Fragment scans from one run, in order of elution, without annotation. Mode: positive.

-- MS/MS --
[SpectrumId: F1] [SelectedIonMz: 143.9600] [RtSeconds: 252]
ProductMz,intensity
55.0543,26
57.0335,13
62.9288,14
69.0335,12
69.0696,14
70.0124,12
81.0695,42
83.0851,18
84.9373,14
84.9595,1000
85.0649,13
85.9449,14
97.0642,17
97.1009,62
100.9568,18
101.0229,12
101.0750,11
102.0125,13
102.9543,14
103.9552,111
104.0084,87
107.0852,20
108.9614,18
121.9659,22
122.0189,75
125.0962,18
126.9716,22
140.9512,41

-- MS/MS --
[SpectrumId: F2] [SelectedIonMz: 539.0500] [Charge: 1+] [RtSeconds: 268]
ProductMz,intensity
61.9569,46
100.0355,51
135.0436,83
137.0232,395
139.0389,228
152.8780,61
223.9767,61
237.9566,78
246.9923,575
261.0482,60
281.0526,62
309.0186,67
314.9926,80
316.0023,103
325.9872,349
341.9799,1000
343.9965,737
457.1613,63

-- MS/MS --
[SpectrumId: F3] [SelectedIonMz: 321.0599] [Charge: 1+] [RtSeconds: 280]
ProductMz,intensity
50.0288,32
57.9390,33
70.9501,40
119.1293,43
137.0234,59
155.0342,76
179.0331,53
192.9811,407
210.9912,1000
225.0069,59
229.0017,494
231.0649,66
275.0543,45

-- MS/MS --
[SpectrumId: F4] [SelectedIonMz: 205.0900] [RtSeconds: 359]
ProductMz,intensity
55.9345,41
57.0699,102
70.9576,34
73.9447,55
87.0437,30
88.9683,27
89.9395,35
96.9607,106
105.9346,158
107.9497,26
113.9636,33
116.9510,37
117.9344,45
128.9505,432
135.9451,148
138.1631,23
141.9583,113
145.9294,669
145.9546,39
149.0231,1000
150.0258,36
163.9400,634
175.8531,23
177.9548,25
178.0503,24
178.8316,26
181.9507,28
186.9554,52

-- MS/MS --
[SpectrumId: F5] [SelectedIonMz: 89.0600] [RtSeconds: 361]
ProductMz,intensity
56.9650,1000
61.0286,838
70.0650,764
72.0443,905
72.0808,286

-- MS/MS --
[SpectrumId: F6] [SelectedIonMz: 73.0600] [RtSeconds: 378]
ProductMz,intensity
54.2463,545
55.0542,1000
61.6248,656
63.4925,607
70.9226,708

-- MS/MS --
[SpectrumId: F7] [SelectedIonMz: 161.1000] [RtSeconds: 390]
ProductMz,intensity
56.9424,41
57.9350,25
72.9371,197
73.9375,27
75.0260,298
84.9596,1000
92.0525,231
93.0363,26
97.9686,165
98.9611,213
99.9691,152
101.0596,105
113.9636,624
114.9562,308
114.9652,128
115.9640,234
116.9717,51
117.0698,41
117.9795,141
118.0318,440
119.0320,32
125.9861,51
127.9758,27
130.1055,25
133.0647,505
134.0684,28
136.0425,90
141.9584,104

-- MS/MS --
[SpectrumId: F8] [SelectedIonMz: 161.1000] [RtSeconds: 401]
ProductMz,intensity
56.0110,37
56.9423,49
59.0089,43
70.9959,40
72.9370,169
74.0421,55
75.0259,512
84.9596,1000
92.0524,370
93.0517,53
97.9687,86
98.9612,167
99.9693,144
113.9635,989
114.9562,348
114.9667,80
115.9638,116
117.9798,92
118.0317,556
118.9687,60
119.0309,67
133.0647,625
136.0425,62
142.0092,51

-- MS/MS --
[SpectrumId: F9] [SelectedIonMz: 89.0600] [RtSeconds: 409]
ProductMz,intensity
56.9649,804
61.0285,1000
70.0651,679
72.0443,891
72.0806,493
89.0594,227

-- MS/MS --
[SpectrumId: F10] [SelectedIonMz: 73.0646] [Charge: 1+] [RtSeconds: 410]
ProductMz,intensity
55.0544,171
73.0647,1000

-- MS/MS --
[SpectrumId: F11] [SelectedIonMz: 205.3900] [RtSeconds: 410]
ProductMz,intensity
55.9346,56
57.0700,47
73.9447,90
82.0856,21
87.0436,29
89.9398,20
96.9609,50
105.9346,149
113.9642,33
117.9349,52
128.9507,290
135.9452,128
145.0648,87
145.9295,433
145.9548,30
149.0232,1000
150.0267,54
161.0597,32
162.0624,20
163.9400,427
175.0758,37
178.0507,26
184.9524,30
186.9575,25
187.8532,21

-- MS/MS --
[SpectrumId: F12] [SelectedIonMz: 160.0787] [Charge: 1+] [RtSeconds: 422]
ProductMz,intensity
55.9345,22
56.9422,64
72.9371,230
74.0418,32
75.0260,237
84.9593,11
89.9398,14
90.9476,19
92.0523,194
97.9685,222
105.0702,19
109.9409,12
111.0652,12
113.9635,1000
114.9646,23
117.9346,13
118.0317,352
126.1527,11
126.8411,12
127.9794,16
128.9498,34
130.9662,19
131.9741,12
133.0644,90
135.9457,11
136.0422,70
141.9588,122
160.0787,14

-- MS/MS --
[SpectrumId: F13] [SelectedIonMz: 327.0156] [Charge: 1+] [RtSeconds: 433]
ProductMz,intensity
98.9840,1000
100.1121,82
179.0709,536
181.0495,74
232.9386,62
233.0375,74
238.9622,119
269.0114,314

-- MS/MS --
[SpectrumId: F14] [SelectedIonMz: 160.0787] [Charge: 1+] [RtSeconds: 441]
ProductMz,intensity
55.9344,14
56.9422,73
72.9371,221
74.0420,79
74.9523,11
75.0260,403
76.0257,10
89.9397,21
90.9475,26
92.0525,320
93.0364,21
93.0517,15
97.9686,234
105.0699,27
113.9635,1000
114.9645,18
117.0715,15
117.9596,20
118.0317,623
119.0310,13
119.9566,13
127.9792,51
128.9505,53
130.9663,19
133.0647,127
136.0422,108
141.9584,135
160.0779,19

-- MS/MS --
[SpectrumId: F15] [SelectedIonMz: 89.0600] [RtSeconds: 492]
ProductMz,intensity
56.9648,820
61.0284,884
70.0648,879
72.0442,1000
72.0804,298
89.0595,349

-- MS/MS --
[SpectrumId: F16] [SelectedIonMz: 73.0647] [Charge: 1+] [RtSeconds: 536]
ProductMz,intensity
72.0441,181
72.0807,178
72.8475,130
73.0282,219
73.0645,1000

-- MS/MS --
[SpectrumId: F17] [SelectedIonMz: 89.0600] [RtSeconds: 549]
ProductMz,intensity
61.0284,106
70.0650,603
72.0444,1000
72.0805,137
89.0598,267

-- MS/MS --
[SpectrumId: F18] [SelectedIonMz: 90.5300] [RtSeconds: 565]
ProductMz,intensity
57.8809,840
60.7157,805
64.1751,630
65.0383,982
65.3293,687
69.9126,741
72.0805,855
87.7713,965
88.1706,1000

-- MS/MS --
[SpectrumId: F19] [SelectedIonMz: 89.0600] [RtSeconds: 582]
ProductMz,intensity
61.0284,242
70.0650,782
72.0443,1000
75.0158,159
89.0601,200

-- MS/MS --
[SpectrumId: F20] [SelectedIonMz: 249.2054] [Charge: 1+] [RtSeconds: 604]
ProductMz,intensity
57.0335,21
57.0700,41
59.0493,527
118.0773,135
150.0674,59
160.1250,39
161.0959,1000
162.0986,50

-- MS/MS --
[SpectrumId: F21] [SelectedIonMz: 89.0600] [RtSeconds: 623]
ProductMz,intensity
69.9127,127
70.0649,391
72.0441,1000

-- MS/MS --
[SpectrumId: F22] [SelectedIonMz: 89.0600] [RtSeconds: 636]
ProductMz,intensity
60.0808,186
70.0649,751
72.0442,1000
72.0806,277

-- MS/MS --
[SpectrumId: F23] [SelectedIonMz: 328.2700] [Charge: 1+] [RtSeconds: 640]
ProductMz,intensity
75.0260,1000
76.0255,24
89.0416,29
93.0366,101
98.9842,70
117.0730,127
242.2311,24
286.2193,134
287.2227,11
304.2299,73

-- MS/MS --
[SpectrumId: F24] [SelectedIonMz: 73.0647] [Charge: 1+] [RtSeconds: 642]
ProductMz,intensity
53.8273,182
73.0647,1000

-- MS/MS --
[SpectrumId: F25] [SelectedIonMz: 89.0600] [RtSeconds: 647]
ProductMz,intensity
70.0650,954
72.0443,1000

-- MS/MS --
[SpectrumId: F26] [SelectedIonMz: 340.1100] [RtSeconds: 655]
ProductMz,intensity
256.9461,843
297.1117,759
315.3021,941
320.7961,919
332.2550,927
338.2360,1000

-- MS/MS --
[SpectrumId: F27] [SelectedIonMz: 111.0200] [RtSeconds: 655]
ProductMz,intensity
77.9984,720
103.0079,697
106.1236,1000

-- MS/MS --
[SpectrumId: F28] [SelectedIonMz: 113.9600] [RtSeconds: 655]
ProductMz,intensity
69.0699,939
73.0646,492
79.0538,1000
91.9216,492
96.0805,496
100.1334,924
101.1136,851
102.1077,531
103.1161,980
104.1408,656

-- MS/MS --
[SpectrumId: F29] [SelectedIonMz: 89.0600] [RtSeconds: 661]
ProductMz,intensity
70.0650,815
72.0442,1000
72.0807,212

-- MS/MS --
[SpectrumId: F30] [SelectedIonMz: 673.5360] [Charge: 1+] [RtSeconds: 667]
ProductMz,intensity
75.0260,1000
76.0254,15
89.0415,17
93.0365,76
103.0499,12
117.0729,344
286.2184,188
304.2296,71
328.2645,89
372.7238,13
481.9732,15

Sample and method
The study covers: Bacteria, Fungi
Acquired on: Q Exactive Plus
Material: wood shavings extract
Method: reverse phase LC-MS/MS, Q Exactive Plus
Extract: 50% methanol soak
Study: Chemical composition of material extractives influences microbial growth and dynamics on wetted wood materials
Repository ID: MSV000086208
